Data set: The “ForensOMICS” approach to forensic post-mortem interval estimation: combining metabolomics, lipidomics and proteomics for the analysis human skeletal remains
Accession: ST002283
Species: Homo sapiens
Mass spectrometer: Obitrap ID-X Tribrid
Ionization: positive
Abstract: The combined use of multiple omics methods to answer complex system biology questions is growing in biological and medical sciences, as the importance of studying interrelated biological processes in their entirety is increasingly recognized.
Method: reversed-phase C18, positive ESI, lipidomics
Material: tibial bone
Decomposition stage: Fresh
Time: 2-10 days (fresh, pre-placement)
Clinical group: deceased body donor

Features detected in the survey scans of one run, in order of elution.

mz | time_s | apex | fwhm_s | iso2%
821.7423 | 756 | 8.8e5 | 2 | -
506.3930 | 756 | 8.2e5 | 4 | -
509.6989 | 756 | 7.4e5 | 24 | -
464.3000 | 756 | 5.8e5 | 5 | -
931.7715 | 759 | 8.6e5 | 11 | -
954.8461 | 760 | 2.0e6 | 10 | -
952.8318 | 760 | 1.5e6 | 7 | -
519.3771 | 760 | 1.4e6 | 22 | -
820.7383 | 760 | 1.4e6 | 6 | -
847.7573 | 760 | 1.1e6 | 3 | -
895.7623 | 760 | 8.8e5 | 9 | -
780.7435 | 760 | 8.7e5 | 5 | -
883.7129 | 760 | 7.7e5 | 11 | -
806.7588 | 760 | 6.8e5 | 8 | -
914.8158 | 762 | 2.4e6 | 6 | -
869.7467 | 762 | 1.5e6 | 7 | -
563.7374 | 762 | 1.4e6 | 15 | -
637.1146 | 762 | 8.4e5 | 5 | -
884.7168 | 762 | 5.8e5 | 5 | -
508.3258 | 764 | 8.8e5 | 16 | -
525.0432 | 764 | 7.1e5 | 10 | -
577.7439 | 764 | 2.1e6 | 20 | -
568.4004 | 764 | 1.3e6 | 17 | -
539.3841 | 764 | 1.1e6 | 20 | -
612.7607 | 764 | 7.5e5 | 10 | -
627.1020 | 764 | 6.4e5 | 6 | -
394.3535 | 765 | 3.0e6 | 3 | -
476.3073 | 765 | 2.9e6 | 3 | -
596.5099 | 765 | 2.9e6 | 3 | -
656.5313 | 765 | 2.8e6 | 3 | -
732.5472 | 765 | 2.8e6 | 3 | -
945.6512 | 765 | 2.7e6 | 3 | -
727.0255 | 765 | 2.6e6 | 4 | -
612.5045 | 765 | 2.4e6 | 3 | -
388.2551 | 765 | 2.4e6 | 3 | -
377.3272 | 765 | 2.4e6 | 3 | -
793.0642 | 765 | 2.2e6 | 7 | -
834.6143 | 765 | 2.2e6 | 3 | -
520.3332 | 765 | 2.1e6 | 3 | -
672.5259 | 765 | 2.1e6 | 3 | -
568.4780 | 765 | 2.0e6 | 3 | -
548.3933 | 765 | 1.9e6 | 22 | -
687.9342 | 765 | 1.8e6 | 3 | -
819.5108 | 765 | 1.8e6 | 3 | -
628.4635 | 765 | 1.8e6 | 3 | -
672.4895 | 765 | 1.7e6 | 3 | -
552.4839 | 765 | 1.7e6 | 3 | -
801.0622 | 765 | 1.7e6 | 2 | -
776.5734 | 765 | 1.7e6 | 4 | -
496.3853 | 765 | 1.6e6 | 4 | -
584.4370 | 765 | 1.6e6 | 3 | -
931.6349 | 765 | 1.5e6 | 3 | -
452.3954 | 765 | 1.5e6 | 3 | -
716.5520 | 765 | 1.4e6 | 3 | -
909.6231 | 765 | 1.4e6 | 4 | -
990.1792 | 765 | 1.4e6 | 3 | -
380.3379 | 765 | 1.4e6 | 3 | -
540.4110 | 765 | 1.3e6 | 3 | -
664.4603 | 765 | 1.2e6 | 3 | -
363.3112 | 765 | 1.2e6 | 3 | -
771.5529 | 765 | 1.1e6 | 3 | -
564.3591 | 765 | 1.1e6 | 4 | -
421.3532 | 765 | 1.1e6 | 3 | -
878.6388 | 765 | 1.0e6 | 4 | -
716.5160 | 765 | 1.0e6 | 4 | -
954.1504 | 765 | 1.0e6 | 2 | -
452.3591 | 765 | 9.9e5 | 3 | -
508.4577 | 765 | 9.2e5 | 3 | -
990.6802 | 765 | 8.2e5 | 5 | -
976.1637 | 765 | 7.8e5 | 5 | -
408.3689 | 765 | 7.7e5 | 3 | -
510.4362 | 765 | 7.7e5 | 4 | -
371.2286 | 765 | 6.1e5 | 5 | -
599.8813 | 765 | 5.9e5 | 9 | -
452.3228 | 765 | 5.9e5 | 4 | -
1011.6885 | 765 | 5.7e5 | 6 | -
705.0121 | 765 | 2.6e6 | 7 | -
775.4846 | 765 | 2.3e6 | 3 | -
483.3769 | 765 | 1.6e6 | 19 | -
665.9211 | 765 | 1.4e6 | 12 | -
663.4545 | 765 | 1.3e6 | 9 | -
779.0486 | 765 | 1.1e6 | 3 | -
680.8066 | 765 | 7.6e5 | 8 | -
523.3357 | 765 | 7.1e5 | 12 | -
563.0685 | 766 | 2.9e6 | 20 | -
771.0515 | 766 | 2.7e6 | 3 | -
513.8890 | 766 | 2.6e6 | 6 | -
592.4194 | 766 | 2.6e6 | 8 | -
607.0951 | 766 | 2.6e6 | 9 | -
905.7556 | 766 | 2.6e6 | 3 | -
827.7087 | 766 | 2.4e6 | 2 | -
533.7181 | 766 | 2.3e6 | 19 | -
513.3873 | 766 | 2.2e6 | 21 | -
491.3745 | 766 | 2.2e6 | 19 | -
519.0427 | 766 | 2.2e6 | 10 | -
753.4713 | 766 | 2.1e6 | 3 | -
578.0784 | 766 | 2.1e6 | 20 | -
682.9990 | 766 | 2.1e6 | 10 | -
616.9596 | 766 | 1.9e6 | 3 | -
967.6645 | 766 | 1.8e6 | 3 | -
636.4461 | 766 | 1.8e6 | 5 | -
643.4064 | 766 | 1.7e6 | 4 | -
469.3614 | 766 | 1.7e6 | 4 | -
539.0496 | 766 | 1.7e6 | 13 | -
797.4975 | 766 | 1.6e6 | 3 | -
757.0356 | 766 | 1.6e6 | 3 | -
646.9707 | 766 | 1.5e6 | 4 | -
524.7089 | 766 | 1.5e6 | 14 | -
524.4522 | 766 | 1.4e6 | 3 | -
598.0853 | 766 | 1.4e6 | 6 | -
841.5232 | 766 | 1.4e6 | 3 | -
537.6764 | 766 | 1.4e6 | 13 | -
735.0228 | 766 | 1.4e6 | 4 | -
583.0756 | 766 | 1.3e6 | 13 | -
553.7253 | 766 | 1.3e6 | 12 | -
621.7703 | 766 | 1.3e6 | 16 | -
568.7349 | 766 | 1.2e6 | 11 | -
665.7970 | 766 | 1.2e6 | 9 | -
419.3163 | 766 | 1.2e6 | 6 | -
908.7878 | 766 | 1.1e6 | 2 | -
621.8948 | 766 | 1.1e6 | 6 | -
651.4555 | 766 | 1.1e6 | 12 | -
749.5399 | 766 | 9.8e5 | 4 | -
864.0385 | 766 | 9.3e5 | 4 | -
578.4134 | 766 | 9.1e5 | 23 | -
493.6509 | 766 | 8.6e5 | 19 | -
656.7871 | 766 | 8.4e5 | 7 | -
596.7123 | 766 | 8.2e5 | 10 | -
461.3646 | 766 | 7.6e5 | 4 | -
602.9445 | 766 | 7.6e5 | 5 | -
581.7025 | 766 | 7.4e5 | 12 | -
708.5117 | 766 | 6.9e5 | 7 | -
478.9753 | 766 | 6.9e5 | 12 | -
705.9853 | 766 | 6.8e5 | 8 | -
564.0717 | 766 | 6.7e5 | 8 | -
695.1478 | 766 | 6.7e5 | 6 | -
671.1285 | 766 | 6.7e5 | 8 | -
641.7778 | 766 | 6.6e5 | 7 | -
611.0537 | 766 | 6.1e5 | 7 | -
647.4600 | 766 | 5.8e5 | 7 | -
481.2625 | 766 | 5.7e5 | 4 | -
552.3520 | 766 | 1.0e6 | 7 | -
504.3677 | 766 | 6.9e5 | 13 | -
510.0335 | 768 | 7.0e5 | 12 | -
534.3871 | 770 | 1.0e6 | 24 | -
897.7303 | 770 | 8.9e5 | 4 | -
923.7433 | 770 | 7.8e5 | 3 | -
596.3775 | 770 | 9.8e5 | 4 | -
569.0688 | 770 | 8.4e5 | 7 | -
681.1404 | 770 | 5.7e5 | 3 | -
888.1102 | 771 | 1.8e6 | 11 | -
944.8609 | 771 | 1.3e6 | 6 | -
863.5368 | 771 | 9.4e5 | 13 | -
754.4752 | 771 | 6.6e5 | 11 | -
1054.7700 | 771 | 5.9e5 | 3 | -
1011.6909 | 771 | 5.9e5 | 12 | -
613.0953 | 771 | 5.8e5 | 5 | -
849.7710 | 772 | 1.9e6 | 2 | -
753.4714 | 772 | 1.6e6 | 6 | -
884.7656 | 772 | 9.3e5 | 11 | -
1126.8279 | 772 | 9.1e5 | 11 | -
859.1023 | 772 | 9.1e5 | 3 | -
888.6104 | 772 | 8.5e5 | 3 | -
886.0480 | 772 | 8.2e5 | 5 | -
710.4476 | 772 | 7.3e5 | 12 | -
954.1502 | 772 | 6.1e5 | 15 | -
901.6242 | 773 | 2.6e6 | 6 | -
1169.8518 | 773 | 2.6e6 | 4 | -
1184.8442 | 773 | 2.2e6 | 3 | -
731.4578 | 773 | 1.7e6 | 7 | -
933.8585 | 773 | 1.5e6 | 12 | -
866.5999 | 773 | 1.3e6 | 4 | -
924.6397 | 773 | 1.3e6 | 8 | -
819.5090 | 773 | 1.1e6 | 6 | -
975.7568 | 773 | 8.6e5 | 9 | -
903.1298 | 773 | 7.6e5 | 12 | -
877.1076 | 773 | 7.2e5 | 5 | -
1140.8175 | 774 | 1.9e6 | 7 | -
989.6768 | 774 | 6.8e5 | 12 | -
864.0364 | 774 | 6.1e5 | 5 | -
603.5350 | 774 | 2.4e6 | 6 | -
907.8401 | 774 | 2.0e6 | 10 | -
902.7101 | 774 | 1.6e6 | 7 | -
709.9469 | 774 | 1.3e6 | 9 | -
968.1659 | 774 | 1.3e6 | 13 | -
909.6199 | 774 | 1.3e6 | 12 | -
877.1253 | 774 | 8.6e5 | 6 | -
885.5488 | 774 | 7.5e5 | 7 | -
820.5124 | 774 | 5.8e5 | 10 | -
857.7464 | 775 | 1.0e6 | 7 | -
950.7444 | 775 | 9.5e5 | 7 | -
953.6482 | 776 | 7.2e5 | 6 | -
820.0110 | 777 | 9.2e5 | 13 | -
776.4870 | 777 | 8.8e5 | 4 | -
612.5044 | 777 | 6.8e5 | 5 | -
797.9983 | 778 | 1.1e6 | 4 | -
615.4853 | 778 | 1.0e6 | 14 | -
601.4692 | 778 | 7.0e5 | 5 | -
956.8609 | 778 | 6.5e5 | 6 | -
1010.7446 | 778 | 6.0e5 | 4 | -
